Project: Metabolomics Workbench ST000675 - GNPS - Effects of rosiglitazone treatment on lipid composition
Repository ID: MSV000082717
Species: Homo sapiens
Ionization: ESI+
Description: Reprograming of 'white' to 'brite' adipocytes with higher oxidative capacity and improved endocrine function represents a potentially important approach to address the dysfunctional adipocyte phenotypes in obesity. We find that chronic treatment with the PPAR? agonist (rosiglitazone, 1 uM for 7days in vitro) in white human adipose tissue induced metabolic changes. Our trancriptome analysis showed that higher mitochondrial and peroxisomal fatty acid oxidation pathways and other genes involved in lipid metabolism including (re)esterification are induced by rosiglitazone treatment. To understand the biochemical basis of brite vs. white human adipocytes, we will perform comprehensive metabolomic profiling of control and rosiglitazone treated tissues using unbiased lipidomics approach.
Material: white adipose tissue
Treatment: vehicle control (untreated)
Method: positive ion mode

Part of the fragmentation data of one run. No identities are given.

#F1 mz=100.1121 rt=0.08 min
- over 15%: 55.0564, 83.0826, 100.1099
- up to 15%: 53.0417, 58.0625, 67.0524

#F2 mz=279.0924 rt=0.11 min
- over 15%: 98.9766, 149.0216, 158.9966, 159.0323, 201.0438, 279.0924
- up to 15%: 173.0558, 219.0171, 219.0519, 219.0955

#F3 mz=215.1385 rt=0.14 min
- over 15%: 113.9507, 154.9758, 198.1253
- up to 15%: 69.9608, 71.9425, 131.0871, 131.9641, 173.1299, 174.0090, 215.1403

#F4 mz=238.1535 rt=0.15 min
- over 15%: 84.0777, 196.1465, 196.9153, 196.9282, 221.1536, 238.1504
- up to 15%: 88.1116, 112.0553, 115.0346, 154.0954, 220.0911, 221.1067

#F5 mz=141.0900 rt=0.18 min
- over 15%: 55.0208, 81.0734, 84.0830, 97.0650, 100.1152, 123.0778, 141.0888
- up to 15%: 55.0525, 55.0580, 58.0715, 67.0575, 71.0496, 79.0573, 82.0260, 83.0888, 98.9735, 99.0930, 124.0362, 124.0775

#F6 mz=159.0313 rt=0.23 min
- over 15%: 54.9899, 98.9761, 141.0907
- up to 15%: 81.0693, 97.0637, 123.0807, 159.0317

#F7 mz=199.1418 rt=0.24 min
- over 15%: 98.9613, 98.9756, 116.9461, 140.0035, 157.1007, 157.9734, 158.0141, 180.8999, 180.9791, 199.1457
- up to 15%: 54.9862, 57.9361, 71.9420, 72.9608, 87.0602, 97.9894, 113.9832, 126.9653, 126.9788, 134.9607, 138.9638, 144.9545, 153.0485, 175.9839, 181.0166, 181.1581

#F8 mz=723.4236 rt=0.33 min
- over 15%: 711.7538, 714.9050, 717.4247, 723.4290
- up to 15%: 89.0625, 131.0694, 133.0851, 177.1145, 195.1225, 221.1349, 239.1513, 283.1764, 287.1512, 327.1990, 331.1800, 371.2276, 375.1994, 375.2219, 388.2565, 415.2543, 419.2312, 432.2777, 463.2510, 507.2760, 547.3344, 591.3423, 631.3533, 649.3633, 683.3970, 696.9005, 706.0765, 706.4040, 712.0816, 712.4127, 717.7558, 718.0858

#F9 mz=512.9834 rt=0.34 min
- over 15%: 87.0424, 89.0624, 133.0880, 495.9570, 506.9143, 507.3063, 512.9815
- up to 15%: 73.0669, 239.1505, 261.1305, 277.1035, 288.7715, 299.0437, 404.6785, 409.1841, 507.2417, 507.6645

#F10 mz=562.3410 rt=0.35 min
- over 15%: 133.0856, 545.3069, 545.3242, 553.8323, 562.3328
- up to 15%: 89.0654, 136.9458, 177.1100, 177.1232, 278.9003, 287.1369, 293.8809, 300.0442, 316.0213

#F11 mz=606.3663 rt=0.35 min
- over 15%: 589.3414, 597.8581, 606.3701
- up to 15%: 87.0510, 136.9433, 276.8921, 278.8993, 284.9718, 292.8777, 294.8750, 441.9050, 523.9219, 597.2121

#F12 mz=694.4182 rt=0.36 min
- over 15%: 136.9417, 234.9123, 236.9174, 316.9170, 332.8937, 416.8828, 579.5436, 596.8639, 596.8914, 685.2765, 685.9028, 694.4213
- up to 15%: 133.0894, 496.9004, 498.8978

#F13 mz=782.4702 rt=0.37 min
- over 15%: 773.3261
- up to 15%: 136.9350, 504.8176

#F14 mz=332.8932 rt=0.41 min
- over 15%: 136.9402, 234.9168, 332.8934
- up to 15%: 114.8885, 176.8734, 212.8369, 235.0149

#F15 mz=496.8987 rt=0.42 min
- over 15%: 136.9418, 176.8794, 218.9517, 234.9111, 316.9218, 496.9047
- up to 15%: 234.9240, 283.1710, 332.8899, 488.2877

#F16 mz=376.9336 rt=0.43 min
- over 15%: 112.8917, 294.9216, 295.0110, 376.9302
- up to 15%: 136.9391, 294.8563, 294.8676

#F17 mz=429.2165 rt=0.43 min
- over 15%: 255.0782, 271.0757, 272.0789, 429.2178
- up to 15%: 327.1466, 330.9421, 344.9798, 365.1177, 400.1687

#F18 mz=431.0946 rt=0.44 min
- over 15%: 273.0904, 274.0975, 431.0928
- up to 15%: 180.0557, 181.0650, 234.9169, 245.0906, 255.0778, 256.0891, 257.0933, 271.0728, 332.8899

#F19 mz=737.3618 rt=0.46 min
- over 15%: 425.1385, 737.3685

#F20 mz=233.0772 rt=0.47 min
- over 15%: 72.0489, 176.0641, 215.1098, 215.1626

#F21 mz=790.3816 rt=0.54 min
- over 15%: 387.1817, 404.2081, 790.3820
- up to 15%: 105.0718, 267.1220

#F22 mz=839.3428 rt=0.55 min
- over 15%: 425.1352, 453.1682, 839.3409

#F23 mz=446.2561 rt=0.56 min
- over 15%: 59.0633, 59.0698, 60.0615, 105.0722, 119.0849, 135.0754, 189.0749, 387.1678, 429.1615, 429.1834, 429.1955

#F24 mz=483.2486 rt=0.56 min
- over 15%: 69.0470, 119.0869, 415.2109, 483.2508
- up to 15%: 133.0669, 135.0811

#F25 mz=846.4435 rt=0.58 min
- over 15%: 415.2122, 432.2390, 846.4423
- up to 15%: 119.0865, 281.1390

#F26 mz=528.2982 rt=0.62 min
- over 15%: 119.0885, 135.0779, 260.0170, 415.2115, 468.1303, 528.2915
- up to 15%: 173.9734, 206.0162, 394.0875, 454.1534, 454.1776

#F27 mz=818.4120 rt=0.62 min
- over 15%: 415.2125, 432.2414, 818.4158
- up to 15%: 119.0855, 267.1279, 281.1411, 387.1785, 387.1959, 404.2136

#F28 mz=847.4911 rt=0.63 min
- over 15%: 119.0862, 415.2126, 416.2169, 432.2390, 433.2429
- up to 15%: 120.0895, 135.0811, 281.1396

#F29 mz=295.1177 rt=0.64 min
- over 15%: 133.0653, 278.1934
- up to 15%: 105.0721, 193.9216, 277.2373

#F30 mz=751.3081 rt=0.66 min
- over 15%: 437.1935, 751.3099
- up to 15%: 337.1071

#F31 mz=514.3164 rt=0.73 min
- over 15%: 415.2100, 514.3151
- up to 15%: 83.0887, 100.1134, 119.0867, 135.0805, 281.1382, 295.1165, 319.0870, 380.1110, 453.1626, 454.1616

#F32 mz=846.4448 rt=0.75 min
- over 15%: 415.2126, 432.2394
- up to 15%: 119.0866, 281.1396, 846.4432

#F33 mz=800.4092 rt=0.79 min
- over 15%: 313.1210, 369.1822, 386.2097, 415.2113, 432.2379, 800.4128
- up to 15%: 119.0860, 281.1403

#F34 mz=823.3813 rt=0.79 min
- over 15%: 409.1652, 437.1939, 454.1729, 455.1648, 823.3811
- up to 15%: 409.2458, 438.1959, 453.1650

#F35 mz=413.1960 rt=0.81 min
- over 15%: 133.0649, 263.1324, 279.1267, 413.2004
- up to 15%: 69.0365, 105.0678, 111.0486, 119.0836, 128.0655, 129.0562, 151.0730, 232.9126, 263.1086, 279.1470, 395.1870, 395.1949

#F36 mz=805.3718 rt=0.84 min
- over 15%: 437.1920
- up to 15%: 391.1646, 391.2000, 407.1848, 743.1958, 744.9765, 745.1479

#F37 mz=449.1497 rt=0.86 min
- over 15%: 337.0232, 393.0851, 449.1506
- up to 15%: 151.0173, 260.9920

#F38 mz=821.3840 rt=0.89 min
- over 15%: 407.1808, 423.1586, 437.1971, 821.3725
- up to 15%: 453.1659, 479.2356, 645.0818

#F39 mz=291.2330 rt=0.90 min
- over 15%: 140.1437, 141.1467, 142.1495, 291.2338
- up to 15%: 84.0825

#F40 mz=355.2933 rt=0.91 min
- over 15%: 59.0645, 199.0725, 227.1325, 234.9347, 243.0600, 254.1067, 254.2192, 269.1148, 320.2705, 323.2288, 325.0342, 355.2913
- up to 15%: 102.0921, 103.0795, 254.1539, 254.1730, 269.1252, 295.0590
